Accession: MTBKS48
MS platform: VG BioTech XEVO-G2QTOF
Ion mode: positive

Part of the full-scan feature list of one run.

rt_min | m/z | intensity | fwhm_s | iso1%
3.71 | 288.057 | 6.4e2 | 3 | -
3.71 | 648.071 | 6.7e2 | 1 | 61
3.71 | 1343.368 | 5.1e2 | 1 | -
3.72 | 1343.328 | 3.7e2 | 1 | -
3.72 | 118.064 | 3.6e2 | 1 | -
3.72 | 279.094 | 3.9e2 | 1 | -
3.73 | 648.075 | 6.2e2 | 1 | -
3.73 | 1344.352 | 6.1e2 | 3 | -
3.73 | 1361.367 | 6.0e2 | 2 | 70
3.73 | 339.104 | 5.5e2 | 2 | -
3.73 | 443.301 | 6.0e2 | 2 | -
3.74 | 598.176 | 5.1e2 | 1 | -
3.74 | 118.066 | 4.9e2 | 1 | -
3.74 | 435.125 | 5.2e2 | 1 | -
3.74 | 464.120 | 4.7e2 | 1 | -
3.74 | 317.061 | 4.7e2 | 1 | -
3.74 | 182.985 | 4.4e2 | 3 | -
3.75 | 124.075 | 4.2e2 | 1 | -
3.75 | 565.158 | 3.8e2 | 2 | -
3.76 | 191.071 | 7.9e2 | 2 | -
3.76 | 141.961 | 4.8e2 | 0 | -
3.76 | 428.201 | 3.6e2 | 1 | -
3.76 | 193.086 | 6.8e2 | 3 | -
3.76 | 231.049 | 6.3e2 | 3 | -
3.77 | 361.086 | 4.1e2 | 2 | -
3.77 | 450.122 | 8.0e2 | 1 | -
3.77 | 465.123 | 4.1e2 | 2 | -
3.77 | 317.063 | 6.5e2 | 1 | -
3.77 | 251.184 | 3.7e2 | 2 | -
3.77 | 127.039 | 9.6e2 | 3 | 8
3.77 | 207.137 | 4.0e2 | 2 | -
3.78 | 1343.366 | 4.5e2 | 2 | -
3.78 | 741.245 | 4.1e2 | 1 | -
3.78 | 128.951 | 7.0e2 | 0 | -
3.78 | 1343.329 | 4.4e2 | 2 | -
3.78 | 596.157 | 5.6e2 | 1 | -
3.79 | 611.160 | 4.6e2 | 3 | -
3.79 | 182.982 | 4.3e2 | 2 | -
3.79 | 627.175 | 4.4e2 | 1 | -
3.81 | 207.064 | 7.2e2 | 3 | -
